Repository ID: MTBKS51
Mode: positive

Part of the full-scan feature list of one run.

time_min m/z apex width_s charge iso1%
14.20 571.437 5.4e1 3 - -
14.20 584.450 4.9e1 8 - -
14.20 448.376 3.5e1 10 - -
14.20 158.961 3.4e1 5 - -
14.21 482.390 9.9e1 12 - -
14.21 527.416 5.2e1 17 - -
14.21 703.509 4.8e1 9 - -
14.22 571.447 5.4e1 8 - -
14.22 284.909 4.1e1 5 - -
14.22 542.409 3.7e1 3 - -
14.22 141.983 7.6e1 39 - -
14.22 746.540 7.4e1 8 - -
14.22 540.432 4.5e1 17 - -
14.22 678.227 4.1e1 5 - -
14.23 452.399 9.8e1 3 1 42
14.23 464.406 4.7e1 13 - -
14.23 462.394 4.3e1 24 - -
14.23 527.425 4.2e1 4 - -
14.23 556.433 4.2e1 5 - -
14.23 476.413 3.1e1 4 - -
14.24 488.408 3.2e1 7 - -
14.25 498.382 4.3e1 4 - -
14.25 490.419 3.3e1 5 - -
14.26 440.342 5.5e1 2 - -
14.26 377.315 3.3e1 12 - -
14.27 661.210 9.4e1 4 1 50
14.27 628.478 5.0e1 18 - -
14.27 149.953 4.5e1 21 - -
14.27 284.903 3.7e1 4 - -
14.27 487.357 3.5e1 4 - -
14.27 462.387 3.5e1 7 - -
14.29 380.317 3.5e1 12 - -
14.29 412.381 3.2e1 12 - -
14.30 223.986 8.1e1 30 - -
14.30 716.532 3.8e1 12 - -
14.30 564.529 3.4e1 4 - -
14.31 452.395 1.0e2 3 - -
14.31 186.977 7.1e1 14 - -
14.31 440.348 7.0e1 5 - -
14.31 408.355 6.8e1 27 - -
14.31 498.392 5.2e1 6 - -
14.31 366.316 4.5e1 4 - -
14.31 536.499 3.0e1 10 - -
14.32 140.998 6.0e1 3 - -
14.32 476.409 5.3e1 17 - -
14.32 542.420 4.7e1 4 - -
14.32 492.433 4.5e1 11 - -
14.32 443.324 4.2e1 9 - -
14.32 401.283 3.6e1 8 - -
14.33 396.326 4.6e1 18 - -
14.33 478.425 5.1e1 15 - -
14.33 502.423 3.8e1 5 - -
14.33 716.517 3.7e1 13 - -
14.33 377.313 3.6e1 3 - -
14.33 488.404 3.4e1 4 - -
14.33 142.993 3.3e1 6 - -
14.34 438.374 1.0e2 6 - -
14.34 478.418 5.6e1 3 - -
14.34 480.436 3.6e1 3 - -
14.35 466.418 6.4e1 14 - -
14.35 284.908 5.6e1 12 - -
14.36 452.402 1.1e2 3 - -
14.36 615.462 5.9e1 26 - -
14.36 512.400 5.5e1 16 - -
14.36 462.396 5.1e1 5 - -
14.36 366.310 4.7e1 3 - -
14.36 149.950 3.0e1 7 - -
14.38 529.410 3.2e1 3 - -
14.38 484.368 8.6e1 11 - -
14.38 464.411 6.1e1 10 - -
14.38 454.356 5.8e1 2 - -
14.38 655.250 4.2e1 14 - -
14.38 380.318 3.9e1 7 - -
14.38 628.473 3.8e1 2 - -
14.38 506.462 3.2e1 3 - -
14.39 572.413 4.5e1 3 - -
14.39 165.988 3.9e1 24 - -
14.40 182.963 9.7e1 4 - -
14.40 490.423 5.0e1 11 - -
14.40 141.955 3.2e1 11 - -
14.41 703.505 3.9e1 4 - -
14.41 538.512 3.2e1 6 - -
14.42 424.366 6.6e1 15 - -
14.42 450.399 5.5e1 17 - -
14.42 421.337 4.4e1 11 - -
14.42 149.023 3.7e1 17 - -
14.43 540.425 5.0e1 4 - -
14.43 527.421 5.0e1 6 - -
14.43 377.316 4.2e1 16 - -
14.43 115.964 4.1e1 8 - -
14.44 498.383 6.0e1 8 - -
14.44 465.402 4.7e1 4 - -
14.44 474.393 4.0e1 5 - -
14.44 483.407 3.8e1 5 - -
14.44 401.282 3.5e1 7 - -
14.45 102.131 4.5e1 4 - -
14.46 576.531 3.6e1 8 - -
14.46 534.485 3.3e1 3 - -
14.47 572.425 5.5e1 3 1 46
14.47 542.422 4.5e1 7 - -
14.48 142.990 4.4e1 29 - -
14.49 454.360 6.4e1 8 - -
14.49 571.447 4.8e1 18 - -
14.49 659.497 4.2e1 7 - -
14.49 443.315 4.2e1 4 - -
14.49 436.382 4.1e1 8 - -
14.49 580.557 3.1e1 10 - -
14.49 702.504 7.6e1 5 - -
14.49 243.884 6.4e1 4 - -
14.49 628.489 3.9e1 4 - -
14.49 485.373 3.7e1 7 - -
14.49 245.882 3.3e1 9 - -
14.50 379.296 3.2e1 5 - -
14.51 335.269 4.6e1 6 - -
14.51 462.403 3.9e1 9 - -
14.51 760.539 3.3e1 4 - -
14.52 452.395 1.1e2 10 - -
14.53 490.425 5.6e1 6 - -
14.53 520.472 4.9e1 7 - -
14.53 540.429 4.7e1 8 - -
14.53 245.875 4.1e1 4 - -
14.53 703.521 3.8e1 10 - -
14.53 439.390 3.2e1 3 - -
14.54 452.401 1.1e2 18 - -
14.54 672.501 4.5e1 17 - -
14.54 394.336 4.5e1 21 - -
14.54 165.990 3.7e1 7 - -
14.54 284.910 5.8e1 10 - -
14.54 426.392 4.3e1 9 - -
14.54 534.477 3.4e1 5 - -
14.55 141.984 6.5e1 5 - -
14.55 518.461 3.6e1 6 - -
14.56 440.414 6.8e1 21 - -
14.56 517.433 3.1e1 6 - -
14.57 440.342 6.1e1 8 - -
14.57 476.416 5.0e1 6 - -
14.57 524.508 3.6e1 9 - -
14.57 606.561 3.5e1 5 - -
14.57 445.310 3.2e1 4 - -
14.58 466.422 1.1e2 18 - -
14.58 570.443 1.1e2 9 - -
14.58 492.437 8.0e1 13 - -
14.58 560.494 3.9e1 8 - -
14.58 380.329 3.7e1 4 - -
14.58 421.342 3.4e1 5 - -
14.59 482.395 8.5e1 5 - -
14.59 408.358 5.7e1 8 - -
14.59 442.431 4.6e1 10 - -
14.59 508.471 4.5e1 4 - -
14.59 502.419 4.4e1 9 - -
14.59 590.546 3.4e1 5 - -
14.59 463.392 3.4e1 4 - -
14.60 498.385 6.1e1 5 - -
14.60 536.492 5.2e1 3 - -
14.60 396.323 4.5e1 7 - -
14.60 367.178 3.4e1 4 - -
14.60 513.399 3.2e1 4 - -
14.60 464.406 8.4e1 8 - -
14.60 512.407 6.0e1 8 - -
14.60 538.511 5.1e1 8 - -
14.60 488.404 4.7e1 7 - -
14.60 426.396 4.5e1 8 - -
14.60 580.552 4.2e1 3 - -
14.60 524.498 4.1e1 8 - -
14.60 145.956 3.6e1 11 - -
14.61 490.419 6.9e1 5 - -
14.61 284.906 6.6e1 5 - -
14.61 518.446 4.9e1 3 - -
14.61 552.521 4.4e1 3 - -
14.61 462.395 4.3e1 8 - -
14.61 467.424 3.8e1 4 - -
14.61 394.342 3.6e1 9 - -
14.62 480.437 8.2e1 13 - -
14.62 512.399 5.0e1 5 - -
14.62 479.430 4.3e1 8 - -
14.62 493.440 4.1e1 3 - -
14.63 408.352 5.1e1 11 - -
14.63 439.379 4.1e1 6 - -
14.63 456.437 3.8e1 4 - -
14.63 602.545 3.2e1 9 - -
14.64 542.427 5.8e1 4 - -
14.64 584.463 4.9e1 5 - -
14.64 746.528 4.6e1 4 - -
14.65 556.434 5.6e1 20 - -
14.65 564.532 4.7e1 3 - -
14.65 716.524 3.2e1 9 - -
14.65 366.311 5.7e1 16 - -
14.66 380.322 5.0e1 5 - -
14.66 616.444 3.4e1 8 - -
14.66 659.492 3.1e1 5 - -
14.67 528.400 8.7e1 25 - -
14.67 464.412 8.6e1 7 - -
14.67 508.463 5.7e1 4 - -
14.67 479.424 5.2e1 6 - -
14.67 502.417 4.8e1 3 - -
14.67 550.510 4.6e1 13 - -
14.67 760.546 3.1e1 9 - -
14.67 286.902 3.1e1 14 - -
14.68 504.441 6.3e1 14 - -
14.68 408.356 5.0e1 7 - -
